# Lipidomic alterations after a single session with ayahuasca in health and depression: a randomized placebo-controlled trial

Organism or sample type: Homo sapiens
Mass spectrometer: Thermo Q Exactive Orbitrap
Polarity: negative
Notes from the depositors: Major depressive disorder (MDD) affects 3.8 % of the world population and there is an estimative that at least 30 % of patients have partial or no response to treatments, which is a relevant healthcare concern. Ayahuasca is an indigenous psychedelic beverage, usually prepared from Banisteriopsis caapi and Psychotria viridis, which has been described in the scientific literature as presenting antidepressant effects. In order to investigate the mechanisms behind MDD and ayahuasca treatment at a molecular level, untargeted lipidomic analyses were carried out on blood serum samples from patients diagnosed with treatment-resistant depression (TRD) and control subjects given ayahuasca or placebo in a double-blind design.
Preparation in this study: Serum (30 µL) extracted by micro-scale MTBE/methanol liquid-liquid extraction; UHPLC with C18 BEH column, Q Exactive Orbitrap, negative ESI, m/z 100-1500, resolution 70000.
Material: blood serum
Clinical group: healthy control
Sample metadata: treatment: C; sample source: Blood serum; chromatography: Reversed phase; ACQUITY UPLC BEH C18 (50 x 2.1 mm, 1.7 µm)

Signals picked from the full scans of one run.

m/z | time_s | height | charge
165.0407 | 10 | 9.6e4 | -
113.0245 | 10 | 8.9e4 | -
412.8401 | 11 | 1.5e5 | -
334.8633 | 11 | 1.2e5 | -
401.2176 | 12 | 8.4e4 | -
192.9112 | 13 | 2.3e5 | -
125.9000 | 13 | 1.9e5 | -
286.8986 | 13 | 1.6e5 | -
470.8284 | 13 | 1.2e5 | -
472.8071 | 13 | 9.8e4 | -
113.0608 | 13 | 9.3e4 | -
138.8601 | 13 | 7.9e4 | -
136.8916 | 13 | 3.9e5 | -
172.9654 | 13 | 1.1e5 | -
209.0143 | 13 | 1.0e5 | -
143.0348 | 13 | 9.5e4 | -
273.8831 | 14 | 2.5e5 | -
158.8708 | 14 | 1.0e5 | -
286.9285 | 15 | 1.8e5 | -
350.8498 | 15 | 1.0e5 | -
111.0200 | 15 | 8.7e4 | -
215.1649 | 15 | 8.1e4 | -
117.9287 | 16 | 1.6e5 | -
377.0034 | 16 | 9.2e4 | -
350.8604 | 16 | 3.2e5 | 1
172.9499 | 16 | 1.1e5 | -
294.8958 | 16 | 9.5e4 | -
286.9252 | 17 | 1.4e5 | -
522.8406 | 18 | 3.1e5 | 1
349.8750 | 18 | 2.0e5 | -
135.8947 | 18 | 1.4e5 | -
276.9683 | 18 | 9.8e4 | -
218.9633 | 18 | 9.5e4 | -
335.8959 | 19 | 4.7e5 | -
502.8332 | 19 | 1.9e5 | -
598.8207 | 19 | 1.3e5 | 1
504.8305 | 19 | 1.0e5 | -
139.0230 | 19 | 8.7e4 | -
122.0247 | 19 | 8.6e4 | -
261.1343 | 19 | 8.4e4 | -
406.9360 | 19 | 3.5e5 | -
426.8525 | 19 | 3.2e5 | -
360.9484 | 19 | 1.6e5 | -
413.8235 | 19 | 1.4e5 | -
428.8373 | 19 | 1.1e5 | -
208.9243 | 20 | 1.3e5 | -
484.9133 | 20 | 1.0e5 | -
573.8047 | 20 | 9.5e4 | -
330.9556 | 21 | 4.0e5 | -
358.9515 | 21 | 3.1e5 | -
610.7894 | 21 | 1.1e5 | -
213.0769 | 21 | 9.7e4 | -
353.8563 | 21 | 9.2e4 | -
178.0954 | 21 | 8.3e4 | -
275.9711 | 21 | 1.6e5 | -
125.9000 | 21 | 1.6e5 | -
315.9349 | 21 | 1.6e5 | -
445.8626 | 22 | 2.6e5 | -
435.8608 | 22 | 1.3e5 | -
568.8279 | 22 | 1.3e5 | -
112.0016 | 22 | 9.2e4 | -
301.1293 | 22 | 8.8e4 | -
142.0120 | 22 | 8.2e4 | -
520.8435 | 23 | 4.7e5 | -
329.9586 | 23 | 1.7e5 | -
630.7433 | 23 | 1.5e5 | -
432.9879 | 23 | 1.2e5 | -
818.5845 | 23 | 9.7e4 | -
574.8029 | 23 | 8.8e4 | -
550.7689 | 24 | 4.1e5 | -
509.8121 | 24 | 3.7e5 | -
237.9502 | 24 | 2.7e5 | -
512.8381 | 24 | 1.7e5 | -
210.9392 | 24 | 1.5e5 | -
494.8279 | 24 | 1.4e5 | -
436.8578 | 24 | 1.4e5 | -
127.0764 | 24 | 9.3e4 | -
410.8165 | 24 | 8.9e4 | -
403.1966 | 24 | 8.2e4 | -
490.8510 | 24 | 3.4e5 | 1
510.8097 | 24 | 2.7e5 | -
450.8431 | 24 | 1.6e5 | -
550.8595 | 24 | 1.4e5 | -
172.9500 | 24 | 1.2e5 | -
296.9197 | 24 | 1.1e5 | -
394.9034 | 24 | 9.8e4 | -
417.3219 | 24 | 9.5e4 | -
427.8522 | 24 | 9.4e4 | -
357.0072 | 24 | 8.6e4 | -
628.7463 | 26 | 3.3e5 | 1
688.7124 | 26 | 1.7e5 | -
408.9328 | 26 | 1.4e5 | -
350.8723 | 26 | 1.3e5 | -
298.9659 | 26 | 9.0e4 | -
600.8181 | 26 | 8.7e4 | -
219.0873 | 26 | 8.4e4 | -
316.8859 | 27 | 9.2e4 | -
431.9908 | 27 | 8.6e4 | -
808.6455 | 27 | 8.3e4 | 1
165.0407 | 27 | 8.0e4 | -
434.8611 | 27 | 4.9e5 | -
236.9530 | 27 | 3.3e5 | -
432.8320 | 27 | 2.7e5 | -
378.9403 | 27 | 1.1e5 | -
356.0106 | 27 | 8.1e4 | -
376.9439 | 28 | 2.2e5 | -
490.8013 | 28 | 2.0e5 | 1
394.8631 | 28 | 1.3e5 | -
766.6901 | 28 | 1.1e5 | 1
690.7103 | 28 | 9.0e4 | -
547.8628 | 29 | 3.4e5 | 1
572.8050 | 29 | 2.3e5 | -
230.9347 | 29 | 1.6e5 | -
172.9655 | 29 | 1.2e5 | -
396.8605 | 29 | 8.6e4 | -
122.0328 | 29 | 8.2e4 | -
316.9256 | 30 | 1.2e5 | -
159.1025 | 30 | 7.8e4 | -
171.0200 | 30 | 7.8e4 | -
451.8748 | 31 | 2.7e5 | 1
375.8939 | 31 | 2.1e5 | -
529.8520 | 31 | 1.1e5 | -
125.9001 | 31 | 9.9e4 | -
414.8214 | 31 | 8.9e4 | -
241.1808 | 31 | 8.6e4 | -
190.8945 | 32 | 1.7e5 | -
689.7120 | 32 | 1.0e5 | -
625.8398 | 32 | 1.0e5 | -
433.9551 | 32 | 1.8e5 | 1
470.8280 | 32 | 9.0e4 | -
227.0925 | 32 | 8.7e4 | -
314.8733 | 32 | 8.6e4 | -
141.0108 | 33 | 1.2e5 | -
357.9744 | 33 | 9.4e4 | -
530.0489 | 33 | 7.8e4 | -
188.8975 | 34 | 3.0e5 | -
278.0005 | 34 | 4.2e5 | -
307.9931 | 34 | 3.4e5 | -
546.2589 | 34 | 2.2e5 | -
385.9704 | 34 | 2.0e5 | 1
356.9767 | 34 | 1.3e5 | -
376.8914 | 34 | 1.1e5 | -
654.8077 | 34 | 9.2e4 | -
219.0873 | 34 | 8.2e4 | -
458.0099 | 35 | 1.4e5 | -
489.2476 | 35 | 9.4e4 | -
209.9689 | 36 | 4.2e5 | -
130.9921 | 37 | 2.8e5 | -
141.0111 | 37 | 1.7e5 | -
172.9505 | 37 | 1.2e5 | -
147.9629 | 37 | 8.8e4 | -
534.8201 | 37 | 8.7e4 | -
332.8838 | 38 | 1.2e5 | -
125.9000 | 38 | 1.2e5 | -
382.0292 | 39 | 1.1e5 | -
617.7370 | 40 | 2.8e5 | 2
238.0774 | 40 | 1.8e5 | -
224.0619 | 40 | 3.0e5 | -
148.9701 | 40 | 1.4e5 | -
396.8762 | 40 | 8.4e4 | -
474.8538 | 41 | 1.7e5 | 1
143.9914 | 41 | 8.8e4 | -
396.9306 | 42 | 2.6e5 | -
414.8868 | 42 | 2.2e5 | -
336.9094 | 42 | 1.5e5 | -
140.9728 | 42 | 1.3e5 | -
276.9429 | 42 | 1.2e5 | -
256.9579 | 42 | 9.3e4 | -
194.9398 | 42 | 9.1e4 | -
140.9128 | 43 | 2.1e5 | -
255.9602 | 43 | 1.1e5 | -
381.0090 | 43 | 9.1e4 | -
251.9809 | 43 | 2.1e5 | -
290.8833 | 43 | 1.3e5 | -
357.0076 | 43 | 9.0e4 | -
282.9709 | 44 | 5.1e5 | -
212.0022 | 44 | 5.0e5 | -
254.8821 | 44 | 4.7e5 | -
165.0053 | 44 | 4.3e5 | -
136.8631 | 44 | 4.1e5 | -
181.0003 | 44 | 3.5e5 | -
227.9973 | 44 | 3.5e5 | -
279.9177 | 44 | 2.4e5 | -
337.0387 | 44 | 2.2e5 | -
137.8918 | 44 | 2.0e5 | -
281.9734 | 44 | 1.9e5 | -
192.9466 | 44 | 1.7e5 | -
323.0210 | 44 | 1.2e5 | -
408.7350 | 44 | 9.3e4 | -
297.1707 | 44 | 9.2e4 | -
259.1551 | 44 | 7.9e4 | -
252.8840 | 45 | 5.1e5 | -
187.0975 | 45 | 5.1e5 | -
216.9093 | 45 | 4.5e5 | -
192.9585 | 45 | 4.4e5 | -
268.8009 | 45 | 4.3e5 | -
156.9157 | 45 | 4.0e5 | -
152.8837 | 45 | 3.3e5 | -
171.8315 | 45 | 3.1e5 | -
132.9543 | 45 | 3.0e5 | -
294.8147 | 45 | 2.9e5 | -
132.9002 | 45 | 2.9e5 | -
270.7980 | 45 | 2.8e5 | -
437.1455 | 45 | 2.7e5 | -
212.8773 | 45 | 2.6e5 | -
292.8179 | 45 | 2.6e5 | -
203.0021 | 45 | 2.6e5 | -
147.0298 | 45 | 2.5e5 | -
260.8731 | 45 | 2.5e5 | -
115.0037 | 45 | 2.4e5 | -
202.9971 | 45 | 2.3e5 | -
318.8316 | 45 | 2.1e5 | -
140.9864 | 45 | 2.0e5 | -
257.1030 | 45 | 1.7e5 | -
133.9917 | 45 | 1.7e5 | -
214.8742 | 45 | 1.7e5 | -
410.7319 | 45 | 1.5e5 | -
238.8912 | 45 | 1.5e5 | -
203.0562 | 45 | 1.5e5 | -
194.9275 | 45 | 1.4e5 | -
219.0874 | 45 | 1.4e5 | -
376.7901 | 45 | 1.4e5 | -
194.9556 | 45 | 1.3e5 | -
349.0020 | 45 | 1.3e5 | -
328.7566 | 45 | 1.2e5 | -
213.1132 | 45 | 1.2e5 | -
144.9620 | 45 | 1.2e5 | -
285.2073 | 45 | 1.2e5 | -
229.0176 | 45 | 1.1e5 | -
378.7872 | 45 | 1.1e5 | -
470.6874 | 45 | 1.1e5 | -
303.1447 | 45 | 1.0e5 | -
255.1237 | 45 | 9.4e4 | -
327.2540 | 45 | 9.3e4 | -
247.0821 | 45 | 9.0e4 | -
201.0405 | 45 | 8.9e4 | -
434.7491 | 45 | 8.5e4 | -
162.8425 | 45 | 8.4e4 | -
317.1241 | 45 | 8.3e4 | -
255.0875 | 46 | 4.8e5 | -
188.0353 | 46 | 4.7e5 | -
131.0349 | 46 | 4.3e5 | -
236.8563 | 46 | 4.2e5 | -
201.1132 | 46 | 4.1e5 | -
165.0193 | 46 | 3.7e5 | -
191.0198 | 46 | 3.3e5 | -
150.8866 | 46 | 3.2e5 | -
173.0454 | 46 | 3.1e5 | -
213.0219 | 46 | 2.8e5 | -
241.1193 | 46 | 2.8e5 | -
425.0532 | 46 | 2.6e5 | 1
133.0142 | 46 | 2.5e5 | -
239.0918 | 46 | 2.5e5 | -
231.0872 | 46 | 2.3e5 | -
352.7734 | 46 | 2.1e5 | -
243.0874 | 46 | 1.9e5 | -
175.0247 | 46 | 1.8e5 | -
246.9051 | 46 | 1.7e5 | -
273.0980 | 46 | 1.6e5 | -
191.0561 | 46 | 1.6e5 | -
229.1079 | 46 | 1.6e5 | -
273.1344 | 46 | 1.4e5 | -
229.0717 | 46 | 1.4e5 | -
350.7764 | 46 | 1.4e5 | -
385.1502 | 46 | 1.4e5 | -
199.0611 | 46 | 1.4e5 | -
217.1081 | 46 | 1.3e5 | -
259.0281 | 46 | 1.3e5 | -
229.1443 | 46 | 1.3e5 | -
253.1443 | 46 | 1.2e5 | -
289.1294 | 46 | 1.2e5 | -
159.0297 | 46 | 1.2e5 | -
354.7705 | 46 | 1.1e5 | -
203.0925 | 46 | 1.1e5 | -
275.1135 | 46 | 9.8e4 | -
272.7951 | 46 | 9.8e4 | -
387.1660 | 46 | 9.2e4 | -
176.9006 | 46 | 4.5e5 | -
256.9193 | 46 | 4.1e5 | -
178.0510 | 46 | 3.8e5 | -
210.9383 | 46 | 3.4e5 | -
266.8039 | 46 | 2.9e5 | -
397.2052 | 46 | 2.4e5 | -
173.0818 | 46 | 2.2e5 | -
201.0768 | 46 | 2.2e5 | -
220.9414 | 46 | 2.0e5 | -
178.8976 | 46 | 2.0e5 | -
259.1187 | 46 | 1.9e5 | -
258.9161 | 46 | 1.8e5 | -
222.9383 | 46 | 1.5e5 | -
351.1217 | 46 | 1.4e5 | -
208.8454 | 46 | 1.4e5 | -
227.0925 | 46 | 1.3e5 | -
326.7592 | 46 | 1.3e5 | -
301.1292 | 46 | 1.2e5 | -
310.8382 | 46 | 1.2e5 | -
287.1137 | 46 | 1.1e5 | -
127.0764 | 46 | 1.1e5 | -
283.9704 | 46 | 1.0e5 | -
177.0403 | 46 | 1.0e5 | -
257.1758 | 46 | 9.4e4 | -
575.2702 | 46 | 9.0e4 | -
178.9631 | 47 | 5.2e5 | -
290.9056 | 47 | 4.9e5 | -
270.8985 | 47 | 4.8e5 | -
182.0319 | 47 | 3.5e5 | -
336.8933 | 47 | 3.2e5 | -
269.9010 | 47 | 2.4e5 | -
171.0662 | 47 | 2.3e5 | -
445.2073 | 47 | 2.2e5 | -
258.9035 | 47 | 1.8e5 | -
430.9904 | 47 | 1.7e5 | -
335.0494 | 47 | 1.6e5 | -
198.9756 | 47 | 1.4e5 | -
181.0506 | 47 | 1.4e5 | -
211.0975 | 47 | 8.8e4 | -
341.1605 | 47 | 7.7e4 | -
283.1914 | 47 | 7.7e4 | -
373.8974 | 48 | 4.3e5 | -
444.8636 | 48 | 3.6e5 | -
330.9558 | 48 | 3.6e5 | -
315.1449 | 48 | 3.5e5 | -
508.8123 | 48 | 2.8e5 | -
430.8347 | 48 | 2.8e5 | -
469.8853 | 48 | 2.7e5 | -
267.1237 | 48 | 2.3e5 | -
519.2390 | 48 | 2.1e5 | -
372.8651 | 48 | 2.0e5 | -
230.9165 | 48 | 1.7e5 | -
362.9817 | 48 | 1.3e5 | -
118.0411 | 48 | 1.2e5 | -
350.8499 | 48 | 1.2e5 | -
372.8865 | 48 | 1.1e5 | -
412.8244 | 48 | 9.3e4 | -
185.0818 | 48 | 3.5e5 | -
370.8939 | 48 | 2.5e5 | -
282.9480 | 48 | 2.4e5 | -
213.0127 | 48 | 2.1e5 | -
117.0558 | 48 | 1.4e5 | -
142.9097 | 48 | 1.4e5 | -
225.1126 | 48 | 9.5e4 | -
329.1606 | 48 | 8.5e4 | -
141.0110 | 49 | 4.6e5 | -
188.0716 | 49 | 2.5e5 | -
159.1025 | 49 | 1.9e5 | -
131.0713 | 49 | 1.8e5 | -
213.0257 | 49 | 1.7e5 | -
103.0401 | 49 | 1.1e5 | -
257.0520 | 49 | 9.5e4 | -
149.0607 | 50 | 1.7e5 | -
297.0078 | 50 | 1.3e5 | -
263.0124 | 50 | 9.7e4 | -
352.9287 | 50 | 8.0e4 | -
197.9631 | 51 | 2.1e5 | -
146.9594 | 51 | 1.3e5 | -
304.9641 | 51 | 1.3e5 | -
145.0869 | 51 | 9.6e4 | -
137.0357 | 51 | 9.1e4 | -
357.1918 | 51 | 9.0e4 | -
163.0764 | 51 | 8.9e4 | -
146.0459 | 51 | 2.6e5 | -
311.1401 | 51 | 2.1e5 | 1
309.1708 | 51 | 1.4e5 | -
125.0431 | 51 | 1.1e5 | -
190.8945 | 51 | 1.1e5 | -
311.2226 | 51 | 8.8e4 | -
139.0233 | 51 | 8.6e4 | -
242.1761 | 52 | 3.8e5 | -
144.0277 | 52 | 2.0e5 | -
478.9337 | 52 | 1.9e5 | -
447.1341 | 52 | 1.8e5 | -
165.0920 | 52 | 1.5e5 | -
178.0954 | 52 | 1.2e5 | -
375.1785 | 53 | 4.6e5 | 1
236.1053 | 53 | 3.9e5 | -
221.1545 | 53 | 2.8e5 | -
141.0611 | 53 | 2.4e5 | -
146.9827 | 53 | 2.3e5 | -
378.1531 | 53 | 2.1e5 | -
449.1499 | 53 | 1.7e5 | -
146.9600 | 53 | 1.4e5 | -
469.0290 | 53 | 1.3e5 | -
220.1464 | 53 | 1.2e5 | -
187.1339 | 53 | 1.1e5 | -
351.1339 | 53 | 1.1e5 | -
315.1810 | 53 | 9.0e4 | -
148.9798 | 53 | 8.9e4 | -
155.1077 | 53 | 8.2e4 | -
171.0274 | 54 | 4.6e5 | -
269.1312 | 54 | 4.5e5 | 1
174.0019 | 54 | 4.1e5 | -
195.1390 | 54 | 1.4e5 | -
467.3118 | 54 | 1.3e5 | -
114.9363 | 54 | 9.8e4 | -
239.1289 | 54 | 4.4e5 | -
151.0260 | 54 | 3.1e5 | -
358.9453 | 54 | 2.6e5 | -
224.0232 | 54 | 2.2e5 | -
262.9896 | 54 | 1.3e5 | -
500.9156 | 54 | 1.1e5 | -
